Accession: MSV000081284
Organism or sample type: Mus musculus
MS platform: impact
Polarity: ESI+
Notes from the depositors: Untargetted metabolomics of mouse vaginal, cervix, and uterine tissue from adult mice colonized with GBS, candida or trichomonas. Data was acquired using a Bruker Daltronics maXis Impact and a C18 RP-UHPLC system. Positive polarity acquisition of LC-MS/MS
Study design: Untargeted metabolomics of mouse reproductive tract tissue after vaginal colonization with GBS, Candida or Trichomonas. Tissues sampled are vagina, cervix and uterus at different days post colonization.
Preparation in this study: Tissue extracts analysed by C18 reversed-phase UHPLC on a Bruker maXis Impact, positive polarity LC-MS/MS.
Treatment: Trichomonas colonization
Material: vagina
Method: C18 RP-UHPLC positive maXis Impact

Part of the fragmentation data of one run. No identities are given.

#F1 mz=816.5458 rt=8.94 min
  [184.073,100]
  [816.548,34]
  [185.076,6]

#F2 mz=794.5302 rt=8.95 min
  [794.535,100]
  [184.073,62]
  [737.470,12]
  [613.479,11]
  [606.550,10]
  [185.078,7]
  [605.546,6]
  [117.091,4]
  [737.419,3]
  [738.473,3]
  [607.552,3]
  [614.480,3]
  [146.983,3]
  [780.544,3]

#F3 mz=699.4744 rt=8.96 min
  [699.474,100]
  [311.293,29]
  [312.297,8]
  [696.646,7]
  [697.651,4]
  [184.074,3]
  [226.952,3]

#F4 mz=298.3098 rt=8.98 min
  [298.311,100]
  [85.103,5]

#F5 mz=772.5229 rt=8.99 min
  [184.072,100]
  [772.519,64]
  [756.552,10]
  [769.476,7]
  [226.952,5]
  [185.076,4]

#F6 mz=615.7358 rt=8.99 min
  [615.738,100]
  [264.270,8]
  [557.348,7]
  [186.075,5]
  [613.046,5]

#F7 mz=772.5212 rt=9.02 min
  [184.073,100]
  [772.519,54]
  [756.549,13]
  [185.075,6]
  [757.553,5]
  [226.950,4]

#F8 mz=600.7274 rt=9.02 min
  [600.726,100]
  [598.396,14]
  [598.895,8]

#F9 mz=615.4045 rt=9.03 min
  [615.400,100]
  [557.158,6]
  [264.265,4]

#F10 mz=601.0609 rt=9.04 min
  [601.061,100]
  [598.381,6]
  [598.895,5]
  [599.395,4]
  [158.966,3]

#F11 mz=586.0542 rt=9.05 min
  [586.050,100]
  [451.243,10]
  [226.953,8]
  [403.255,5]

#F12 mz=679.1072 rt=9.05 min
  [184.073,100]
  [679.111,73]
  [185.076,10]
  [311.296,8]
  [124.998,6]
  [677.083,5]
  [676.425,5]
  [676.077,4]

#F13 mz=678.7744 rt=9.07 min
  [184.073,100]
  [678.774,30]
  [185.075,10]

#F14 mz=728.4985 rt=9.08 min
  [728.494,100]
  [184.074,14]
  [725.455,4]
  [505.333,2]
  [339.291,2]

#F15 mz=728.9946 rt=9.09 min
  [728.995,100]
  [184.073,11]
  [458.843,2]
  [389.248,2]
  [679.445,2]
  [563.374,2]
  [727.464,2]
  [148.996,2]
  [725.500,2]
  [99.079,2]

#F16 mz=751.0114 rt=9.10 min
  [751.004,100]
  [184.073,46]
  [749.503,6]
  [748.478,6]
  [185.077,5]
  [748.619,4]
  [186.078,3]

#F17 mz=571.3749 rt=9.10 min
  [571.375,100]
  [390.852,11]
  [322.861,8]
  [340.874,7]

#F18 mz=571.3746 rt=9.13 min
  [571.375,100]
  [158.964,7]
  [226.951,6]
  [569.025,5]

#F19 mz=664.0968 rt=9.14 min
  [664.098,100]
  [184.069,7]
  [252.872,6]
  [482.795,5]
  [661.407,5]
  [661.748,4]

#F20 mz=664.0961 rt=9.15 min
  [664.096,100]
  [320.864,6]
  [184.072,5]

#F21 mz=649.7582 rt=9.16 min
  [649.758,100]
  [184.073,10]
  [348.899,6]
  [226.949,6]

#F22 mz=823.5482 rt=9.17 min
  [823.555,100]
  [184.073,64]
  [821.583,11]
  [637.472,8]
  [763.484,7]
  [638.481,7]
  [639.494,7]
  [820.541,6]
  [185.076,5]
  [86.095,3]
  [761.456,3]
  [762.463,3]

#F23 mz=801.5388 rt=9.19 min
  [184.073,100]
  [801.538,67]
  [185.076,8]
  [798.553,7]
  [780.543,4]

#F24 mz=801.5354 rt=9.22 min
  [184.073,100]
  [801.540,59]
  [185.075,8]
  [799.560,5]
  [798.558,5]
  [780.544,5]

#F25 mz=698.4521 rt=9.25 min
  [184.073,100]
  [311.292,35]
  [698.454,22]
  [696.643,7]
  [226.953,5]

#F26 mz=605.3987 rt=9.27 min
  [184.072,100]
  [605.394,74]
  [104.106,35]
  [185.079,6]
  [258.112,6]
  [425.395,6]

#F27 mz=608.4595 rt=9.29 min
  [184.072,100]
  [605.731,51]
  [605.394,49]
  [608.460,41]
  [606.066,27]
  [104.106,25]
  [606.400,14]
  [185.075,7]
  [590.448,5]
  [425.397,5]
  [258.108,4]
  [606.737,4]

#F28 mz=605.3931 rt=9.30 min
  [184.072,100]
  [605.396,68]
  [104.106,29]
  [602.464,8]
  [590.443,7]

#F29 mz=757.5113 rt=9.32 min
  [757.513,100]
  [184.073,26]
  [185.077,2]
  [563.360,2]
  [389.247,2]
  [226.950,2]

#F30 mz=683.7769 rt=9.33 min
  [683.780,100]
  [311.288,12]
  [226.952,5]
  [681.416,4]

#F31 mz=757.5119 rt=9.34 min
  [757.512,100]
  [184.073,16]
  [185.075,2]
  [679.445,1]
  [732.480,1]
  [621.418,1]
  [226.954,1]
  [186.121,1]
  [601.508,1]
  [563.376,1]
  [615.487,1]
  [216.921,1]
  [117.091,1]
  [265.963,1]

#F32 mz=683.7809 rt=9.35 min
  [683.778,100]
  [311.296,11]
  [283.260,8]
  [297.277,5]
  [680.761,5]
  [402.815,4]
  [470.808,4]

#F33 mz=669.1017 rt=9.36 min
  [669.101,100]
  [226.952,12]
  [311.295,10]
  [352.835,5]
  [666.521,4]
  [666.443,4]

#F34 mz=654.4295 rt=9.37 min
  [654.426,100]
  [651.408,5]
  [597.386,4]
  [451.244,4]
  [226.950,3]
  [651.730,3]

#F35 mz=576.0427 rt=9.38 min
  [576.047,100]
  [576.379,88]

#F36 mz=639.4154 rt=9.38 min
  [639.416,100]
  [637.405,8]
  [390.846,6]
  [637.060,6]
  [636.730,5]
  [226.946,5]
  [636.165,5]
  [430.843,5]

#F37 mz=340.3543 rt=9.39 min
  [340.355,100]
  [88.076,15]
  [338.337,5]

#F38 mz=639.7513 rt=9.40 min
  [639.750,100]
  [390.846,5]
  [158.962,5]
  [637.755,4]
  [322.865,4]
  [184.072,4]
  [637.394,4]

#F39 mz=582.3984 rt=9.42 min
  [582.398,100]
  [308.903,8]
  [158.964,5]
  [330.881,5]
  [348.898,4]
  [352.836,3]
  [184.886,3]
  [400.838,3]
  [561.364,3]
  [490.809,3]

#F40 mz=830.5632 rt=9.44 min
  [830.560,100]
  [184.072,25]
  [774.572,8]
  [207.997,7]
  [650.571,6]
  [146.984,5]
  [810.190,5]
  [747.479,4]
  [829.018,4]
  [652.600,3]
  [185.073,3]
  [226.947,3]
  [630.451,3]
  [216.922,3]

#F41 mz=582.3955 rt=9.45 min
  [582.396,100]
  [308.895,5]
  [240.915,5]
  [330.889,5]
  [226.953,5]
  [280.906,4]
  [242.925,3]
  [262.863,3]
  [400.843,3]
  [348.891,3]

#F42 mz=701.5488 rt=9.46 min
  [184.072,100]
  [226.949,15]
  [185.075,4]

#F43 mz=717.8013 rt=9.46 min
  [717.799,100]
  [184.072,31]
  [540.466,9]
  [226.950,6]
  [420.852,6]
  [664.456,5]
  [558.798,5]
  [90.975,5]
  [715.454,4]
  [370.884,4]

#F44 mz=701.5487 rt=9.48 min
  [184.072,100]
  [226.949,14]
  [185.075,7]

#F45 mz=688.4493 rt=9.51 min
  [688.450,100]
  [686.451,12]
  [255.230,9]
  [226.950,9]
  [311.291,7]
  [685.434,6]
  [283.257,6]
  [312.288,5]
  [199.169,5]
  [256.232,5]

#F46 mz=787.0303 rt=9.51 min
  [184.072,100]
  [787.032,52]
  [603.529,6]
  [605.541,5]
  [784.480,4]

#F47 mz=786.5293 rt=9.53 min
  [786.531,100]
  [184.071,90]
  [185.076,5]
  [603.530,5]

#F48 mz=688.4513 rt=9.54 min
  [688.450,100]
  [226.946,5]
  [390.851,4]
  [685.430,3]

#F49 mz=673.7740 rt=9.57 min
  [673.773,100]
  [592.479,17]
  [184.072,9]
  [265.964,7]
  [352.837,6]
  [671.478,6]
  [226.955,6]
  [129.985,5]
  [670.754,5]
  [593.480,4]
  [672.184,4]

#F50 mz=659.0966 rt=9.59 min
  [659.096,100]
  [320.860,8]
  [656.430,5]
  [388.844,5]
  [656.743,5]
  [216.921,4]
  [252.870,4]

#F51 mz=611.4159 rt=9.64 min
  [611.415,100]
  [184.071,37]
  [608.449,11]
  [104.106,5]
  [609.447,5]
  [200.951,4]
  [344.811,3]
  [362.822,3]

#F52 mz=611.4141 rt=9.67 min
  [611.413,100]
  [184.070,31]
  [608.450,12]
  [104.106,10]
  [609.457,6]
  [226.950,5]
  [200.948,3]
  [258.108,3]
  [590.440,3]
  [90.977,2]

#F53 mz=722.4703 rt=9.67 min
  [722.465,100]
  [540.466,26]
  [664.458,20]
  [184.067,19]
  [226.947,19]
  [665.454,10]
  [719.438,7]
  [146.980,7]
  [158.963,6]
  [702.776,6]
  [243.934,6]
  [385.264,6]
  [605.540,6]
  [541.473,5]

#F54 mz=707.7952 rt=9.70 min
  [707.790,100]
  [184.071,16]
  [226.946,10]
  [705.099,6]
  [265.962,5]
  [688.117,5]
  [164.009,4]
  [705.437,4]

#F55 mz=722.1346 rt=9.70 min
  [722.132,100]
  [184.072,22]
  [540.464,18]
  [664.453,14]
  [243.937,11]
  [541.470,11]
  [226.946,10]
  [146.978,9]
  [719.788,9]
  [665.453,7]
  [158.961,7]
  [627.521,5]
  [90.976,5]

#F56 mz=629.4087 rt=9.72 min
  [629.409,100]
  [571.362,15]
  [226.950,9]
  [158.964,8]
  [492.305,6]
  [627.905,6]
  [104.106,5]
  [571.301,4]
  [572.363,4]
  [146.980,4]
  [218.919,4]
  [129.989,3]

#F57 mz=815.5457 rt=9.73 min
  [815.549,100]
  [184.072,36]
  [628.526,5]
  [226.947,4]
  [627.523,4]
  [207.996,4]
  [812.594,3]
  [164.005,3]
  [185.075,3]
  [605.540,2]
  [752.516,2]
  [737.482,2]

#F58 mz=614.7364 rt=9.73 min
  [614.736,100]
  [611.416,73]
  [611.913,63]
  [612.415,25]
  [612.917,16]
  [158.963,4]
  [164.917,4]
  [366.798,4]

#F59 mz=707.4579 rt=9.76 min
  [707.461,100]
  [226.949,9]
  [184.071,8]
  [158.961,5]
  [390.846,5]
  [311.290,5]
  [704.475,5]
  [528.463,5]

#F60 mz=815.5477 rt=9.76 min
  [815.547,100]
  [184.071,25]
  [207.996,4]
  [505.326,2]
  [627.525,2]
  [812.598,2]
  [146.981,1]
  [752.512,1]
  [673.509,1]
  [674.516,1]
  [186.080,1]
  [770.828,1]

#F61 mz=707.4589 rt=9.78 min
  [707.457,100]
  [226.950,14]
  [705.473,9]
  [164.917,8]
  [311.292,8]
  [184.072,8]
  [705.095,6]
  [390.850,5]

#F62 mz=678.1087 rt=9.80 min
  [678.108,100]
  [226.951,13]
  [184.072,11]
  [675.426,10]
  [402.808,7]
  [311.294,6]
  [142.940,6]
  [200.948,5]
  [664.669,5]

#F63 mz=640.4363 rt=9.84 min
  [640.436,100]
  [638.738,8]
  [615.075,5]
  [390.844,4]
  [226.949,4]
  [615.406,3]
  [391.845,3]
  [265.950,2]
  [614.733,2]

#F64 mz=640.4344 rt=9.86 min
  [640.436,100]
  [638.739,4]
  [158.963,4]
  [129.985,3]
  [615.062,2]
  [390.845,2]
  [226.947,2]
  [430.837,2]
  [200.951,2]

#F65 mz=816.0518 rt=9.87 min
  [816.049,100]
  [184.072,28]
  [207.994,9]
  [814.544,4]

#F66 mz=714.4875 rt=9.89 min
  [283.260,100]
  [714.483,90]
  [255.228,80]
  [312.285,36]
  [340.317,34]
  [573.475,22]
  [284.262,17]
  [712.463,11]
  [590.500,11]
  [256.231,10]
  [712.134,10]
  [313.286,10]
  [311.292,9]
  [692.786,8]

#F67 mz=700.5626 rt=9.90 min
  [264.265,100]
  [226.948,68]
  [184.070,30]
  [265.269,18]
  [311.290,17]
  [312.294,14]
  [158.963,14]
  [520.502,13]
  [678.443,12]
  [678.108,11]
  [697.644,11]
  [282.274,10]
  [502.493,10]
  [682.553,9]

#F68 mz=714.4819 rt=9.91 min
  [255.229,100]
  [283.258,96]
  [714.481,94]
  [712.462,73]
  [712.131,47]
  [573.478,41]
  [340.317,38]
  [712.793,37]
  [312.286,31]
  [256.230,23]
  [311.289,18]
  [574.479,15]
  [692.784,13]
  [693.120,12]

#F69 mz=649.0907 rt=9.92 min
  [649.092,100]
  [226.947,12]
  [164.918,9]
  [158.961,9]
  [330.884,8]
  [631.662,4]
  [631.396,4]
  [232.906,4]
  [142.935,4]
  [184.887,3]

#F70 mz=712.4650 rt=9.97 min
  [712.465,100]
  [573.477,22]
  [255.228,21]
  [283.257,15]
  [311.294,12]
  [226.951,8]
  [528.464,8]
  [574.493,7]
  [652.461,6]
  [430.840,6]
  [340.316,6]
  [232.904,5]

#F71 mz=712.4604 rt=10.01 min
  [712.463,100]
  [573.479,17]
  [226.950,10]
  [652.458,9]
  [311.292,7]
  [528.470,6]
  [216.926,5]
  [575.497,5]

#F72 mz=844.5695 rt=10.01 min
  [844.567,100]
  [158.963,4]
  [226.949,3]
  [265.958,3]
  [621.399,2]
  [430.909,2]

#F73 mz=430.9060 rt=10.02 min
  [158.962,100]
  [90.975,99]
  [226.948,58]
  [184.889,14]
  [311.290,12]
  [159.965,6]
  [429.305,5]

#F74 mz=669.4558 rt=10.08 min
  [669.456,100]
  [226.949,22]
  [158.963,11]
  [667.919,4]
  [265.960,4]
  [90.975,4]
  [352.835,3]
  [667.423,3]
  [649.102,3]
  [648.749,2]
  [330.849,2]

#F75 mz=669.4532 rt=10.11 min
  [669.455,100]
  [226.948,28]
  [158.962,10]
  [90.975,4]
  [667.764,4]
  [667.920,4]
  [265.958,3]
  [352.827,3]
  [302.855,3]
  [197.970,2]

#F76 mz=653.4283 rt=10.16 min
  [653.431,100]
  [226.949,51]
  [107.965,16]
  [243.941,16]
  [158.961,15]
  [216.922,14]
  [635.163,11]
  [311.299,10]
  [635.409,9]
  [651.419,8]
  [362.927,8]

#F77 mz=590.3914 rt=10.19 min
  [590.391,100]
  [587.535,17]
  [252.870,15]
  [142.938,11]
  [320.856,8]
  [588.551,6]
  [158.962,6]
  [216.923,6]
  [184.885,5]
  [218.915,4]

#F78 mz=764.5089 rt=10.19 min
  [623.494,100]
  [624.499,53]
  [226.949,17]
  [761.495,14]
  [625.496,14]
  [760.827,11]
  [761.161,11]
  [239.233,7]
  [313.273,7]
  [621.479,5]
  [761.832,5]
  [164.005,4]
  [216.918,4]

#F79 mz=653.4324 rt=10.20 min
  [653.429,100]
  [226.948,31]
  [158.964,20]
  [90.977,10]
  [243.943,9]
  [252.876,5]

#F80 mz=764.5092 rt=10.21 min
  [623.493,100]
  [624.498,44]
  [226.949,18]
  [761.167,15]
  [760.826,14]
  [625.495,13]
  [761.491,9]
  [313.270,7]
  [216.920,7]
  [239.235,6]
  [761.831,6]
  [95.085,6]
  [354.273,5]
  [158.961,5]

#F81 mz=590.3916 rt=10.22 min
  [590.395,100]
  [587.535,25]
  [216.921,12]
  [226.948,12]
  [158.962,9]
  [252.871,9]
  [142.939,8]
  [320.859,8]
  [184.888,8]
  [588.547,7]
  [511.279,4]

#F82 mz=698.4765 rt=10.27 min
  [698.475,100]
  [226.948,52]
  [311.290,40]
  [158.963,16]
  [312.295,12]
  [696.645,11]
  [90.974,5]
  [362.918,4]
  [311.244,3]
  [653.757,3]

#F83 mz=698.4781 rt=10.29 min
  [698.477,100]
  [311.291,43]
  [226.948,36]
  [696.640,13]
  [158.963,10]
  [312.295,8]
  [90.976,5]
  [362.920,3]
  [682.680,2]

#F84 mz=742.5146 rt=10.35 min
  [283.260,100]
  [742.515,70]
  [311.291,39]
  [340.316,35]
  [255.229,30]
  [284.263,21]
  [312.289,18]
  [368.349,12]
  [380.307,9]
  [618.536,8]
  [341.320,8]
  [256.233,7]
  [226.947,7]
  [265.960,5]

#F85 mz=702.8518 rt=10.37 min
  [226.949,100]
  [699.482,32]
  [158.963,18]
  [90.975,13]
  [362.923,13]
  [699.984,13]
  [699.403,9]
  [265.960,8]
  [184.070,7]
  [294.933,7]
  [698.982,7]
  [700.411,7]
  [430.911,6]
  [431.913,4]

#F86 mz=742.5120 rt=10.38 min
  [283.259,100]
  [742.514,61]
  [311.292,33]
  [340.318,32]
  [255.228,28]
  [265.958,21]
  [226.950,20]
  [284.266,16]
  [312.287,14]
  [599.492,13]
  [368.346,10]
  [618.535,9]
  [716.810,8]
  [369.346,7]

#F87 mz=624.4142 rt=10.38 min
  [622.019,100]
  [539.997,11]
  [624.413,8]

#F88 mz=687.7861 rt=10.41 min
  [687.786,100]
  [226.950,9]
  [158.964,8]
  [216.922,8]
  [218.916,5]
  [129.986,5]
  [265.957,5]
  [685.417,5]

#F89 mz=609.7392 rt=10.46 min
  [609.738,100]
  [467.297,5]

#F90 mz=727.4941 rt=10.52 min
  [727.499,100]
  [648.546,15]
  [226.951,8]
  [158.962,6]
  [216.923,5]
  [649.540,4]
  [685.434,3]
  [252.871,3]
  [725.494,3]

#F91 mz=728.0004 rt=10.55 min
  [728.003,100]
  [226.949,10]
  [648.543,7]
  [158.963,6]
  [216.925,4]
  [265.958,4]
  [388.850,3]
  [725.497,3]
  [649.546,3]
